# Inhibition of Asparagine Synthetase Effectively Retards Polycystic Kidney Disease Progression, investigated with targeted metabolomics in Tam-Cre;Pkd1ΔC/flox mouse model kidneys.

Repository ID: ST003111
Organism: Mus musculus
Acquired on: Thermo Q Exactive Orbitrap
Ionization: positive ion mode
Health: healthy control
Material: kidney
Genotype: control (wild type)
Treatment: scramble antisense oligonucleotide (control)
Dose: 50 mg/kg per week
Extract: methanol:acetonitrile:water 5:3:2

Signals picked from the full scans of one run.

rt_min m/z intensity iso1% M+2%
2.43 536.689 1.4e5 80 -
2.43 410.348 1.3e5 - -
2.43 414.358 1.3e5 - -
2.43 756.521 1.3e5 - -
2.43 551.365 1.2e5 109 -
2.43 801.049 1.1e5 - -
2.43 225.649 8.7e4 - -
2.43 604.406 1.6e6 32 6
2.43 239.664 1.3e6 39 -
2.43 551.345 2.6e5 63 -
2.43 609.361 2.5e5 - -
2.43 553.823 2.1e5 51 -
2.43 535.038 1.9e5 81 -
2.43 702.500 9.1e4 - -
2.43 527.354 7.7e4 - -
2.43 256.300 7.5e4 - -
2.44 530.288 2.3e5 26 -
2.44 349.295 1.6e5 - -
2.44 522.014 1.2e5 108 -
2.44 531.810 1.0e5 - -
2.44 565.335 5.5e5 32 -
2.44 366.321 3.7e5 24 -
2.44 371.277 3.5e5 23 -
2.44 322.295 2.0e5 - -
2.44 520.362 2.0e5 61 -
2.44 734.509 1.5e5 88 -
2.44 658.474 1.3e5 - -
2.44 757.023 1.0e5 64 -
2.44 771.526 9.9e4 - -
2.44 483.376 7.1e4 - -
2.44 736.986 7.0e4 - -
2.45 163.117 1.8e5 - -
2.45 749.513 1.6e5 81 -
2.45 510.358 1.1e5 - -
2.45 507.338 1.1e5 69 -
2.45 614.448 1.1e5 - -
2.45 505.687 1.1e5 65 -
2.45 706.474 1.1e5 - -
2.45 325.227 1.0e5 - -
2.45 512.010 7.9e4 88 -
2.45 111.092 7.1e5 - -
2.45 138.103 2.4e5 - -
2.45 712.495 1.1e5 86 -
2.45 99.014 7.9e4 - -
2.46 502.293 1.1e6 28 -
2.46 521.309 6.4e5 31 -
2.46 727.500 2.0e5 72 -
2.46 662.448 1.7e5 - -
2.46 570.421 1.3e5 - -
2.46 690.482 1.3e5 77 -
2.46 524.275 1.2e5 - -
2.46 169.145 1.2e5 - -
2.46 278.610 7.0e4 - -
2.46 477.282 1.0e6 28 -
2.46 380.301 1.8e5 - -
2.46 707.965 1.2e5 84 -
2.46 668.469 1.1e5 - -
2.46 729.978 1.0e5 - -
2.46 385.256 9.3e4 - -
2.46 908.552 9.2e4 - -
2.46 714.973 7.4e4 - -
2.47 705.487 2.4e5 80 -
2.47 526.395 1.4e5 - -
2.47 722.505 1.4e5 - -
2.47 498.343 1.0e5 - -
2.47 371.101 7.6e4 - -
2.47 81.046 7.1e4 - -
2.47 111.020 9.6e5 - -
2.47 683.474 2.7e5 85 -
2.47 618.421 2.3e5 35 -
2.47 428.301 1.6e6 25 -
2.47 433.256 1.1e6 21 -
2.47 128.118 1.1e6 - -
2.47 97.076 9.9e5 - -
2.47 126.103 8.6e5 - -
2.47 151.098 3.1e5 - -
2.47 327.251 2.3e5 - -
2.47 678.479 2.2e5 35 -
2.47 482.369 1.7e5 - -
2.47 101.108 1.6e5 - -
2.47 685.952 1.5e5 65 -
2.47 305.269 1.4e5 - -
2.47 336.274 1.3e5 - -
2.47 487.324 1.3e5 - -
2.47 864.526 1.2e5 - -
2.47 137.082 9.7e4 - -
2.47 668.971 9.5e4 - -
2.47 456.332 8.9e4 - -
2.47 341.230 6.9e4 - -
2.48 425.215 7.8e5 18 -
2.48 107.061 2.8e5 - -
2.48 399.272 2.8e5 - -
2.48 443.298 2.4e5 - -
2.48 315.174 2.4e5 - -
2.48 438.342 1.7e5 - -
2.48 440.385 1.6e5 - -
2.48 820.500 1.4e5 50 -
2.48 398.363 7.3e4 - -
2.48 579.351 7.0e4 - -
2.48 389.230 4.6e5 24 -
2.48 661.461 3.4e5 70 -
2.48 574.395 3.3e5 28 -
2.48 634.453 2.7e5 47 -
2.48 394.316 2.1e5 - -
2.48 663.938 1.7e5 70 -
2.48 776.473 1.3e5 - -
2.48 646.456 1.1e5 94 -
2.48 639.409 7.2e4 - -
2.49 384.274 5.2e5 23 -
2.49 639.448 3.6e5 68 -
2.49 355.245 2.9e5 - -
2.49 750.544 2.6e5 56 16
2.49 590.426 2.5e5 43 -
2.49 641.925 1.9e5 42 -
2.49 602.429 1.2e5 59 -
2.49 624.442 1.2e5 54 -
2.49 535.324 9.5e4 - -
2.49 595.382 8.7e4 - -
2.49 746.510 6.9e4 - -
2.49 626.920 6.7e4 - -
2.49 530.369 2.3e5 40 -
2.49 732.447 8.8e4 - -
2.50 617.435 3.3e5 56 -
2.50 546.400 2.4e5 28 -
2.50 619.912 1.6e5 57 -
2.50 580.416 8.4e4 - -
2.50 551.356 7.6e4 - -
2.50 630.479 6.9e4 - -
2.50 597.899 1.6e5 72 -
2.50 586.453 8.7e4 - -
2.50 109.522 7.5e4 - -
2.51 111.020 9.0e5 - -
2.51 595.421 3.3e5 58 -
2.51 637.494 2.7e5 50 -
2.51 502.374 2.5e5 34 -
2.51 507.329 1.5e5 40 -
2.51 491.298 1.2e5 - -
2.51 659.476 1.1e5 - -
2.51 99.014 8.7e4 - -
2.51 132.102 6.7e4 - -
2.51 573.408 4.0e5 57 -
2.51 352.230 3.7e5 20 -
2.51 458.348 3.1e5 26 -
2.51 463.303 2.4e5 21 -
2.51 486.343 2.3e5 20 -
2.51 542.426 1.3e5 - -
2.51 111.522 9.2e4 - -
2.52 414.321 2.1e5 21 -
2.52 419.277 1.8e5 - -
2.52 575.886 1.5e5 76 -
2.52 558.403 1.2e5 46 -
2.52 850.251 3.8e5 72 63
2.52 190.135 3.6e5 - -
2.52 129.066 2.6e5 - -
2.52 553.873 1.9e5 50 -
2.52 498.400 1.4e5 - -
2.52 408.257 1.4e5 - -
2.52 442.316 1.3e5 - -
2.52 370.295 1.1e5 - -
2.52 375.251 9.4e4 - -
2.52 536.390 9.0e4 - -
2.52 447.271 7.5e4 - -
2.52 163.112 6.8e4 - -
2.52 551.395 4.0e5 58 -
2.52 454.374 1.5e5 - -
2.52 514.377 1.1e5 66 -
2.53 144.982 9.1e5 5 -
2.53 459.329 6.6e4 - -
2.53 529.382 3.3e5 65 -
2.53 531.860 1.7e5 59 -
2.53 214.217 8.9e4 - -
2.54 410.348 1.8e5 - -
2.54 415.303 1.3e5 - -
2.54 470.350 1.1e5 - -
2.54 492.364 1.0e5 - -
2.54 111.522 8.8e4 - -
2.54 182.985 6.1e5 - -
2.54 507.369 5.6e5 46 -
2.54 371.277 1.7e5 - -
2.54 509.846 1.7e5 66 -
2.54 463.131 1.6e5 - -
2.54 366.321 1.6e5 - -
2.54 445.120 7.6e4 - -
2.54 480.157 7.4e4 - -
2.55 487.833 2.6e5 47 -
2.55 485.356 4.6e5 52 -
2.55 327.251 2.1e5 - -
2.55 342.337 2.0e5 - -
2.55 322.295 1.4e5 - -
2.55 305.269 1.2e5 - -
2.56 140.082 1.8e6 - -
2.56 123.079 7.7e5 - -
2.56 114.074 2.9e5 - -
2.56 100.063 2.7e5 - -
2.56 569.364 2.0e5 - -
2.56 100.040 2.0e5 - -
2.56 107.061 1.9e5 - -
2.56 108.068 1.6e5 - -
2.56 121.064 1.2e5 - -
2.56 855.207 9.8e4 63 71
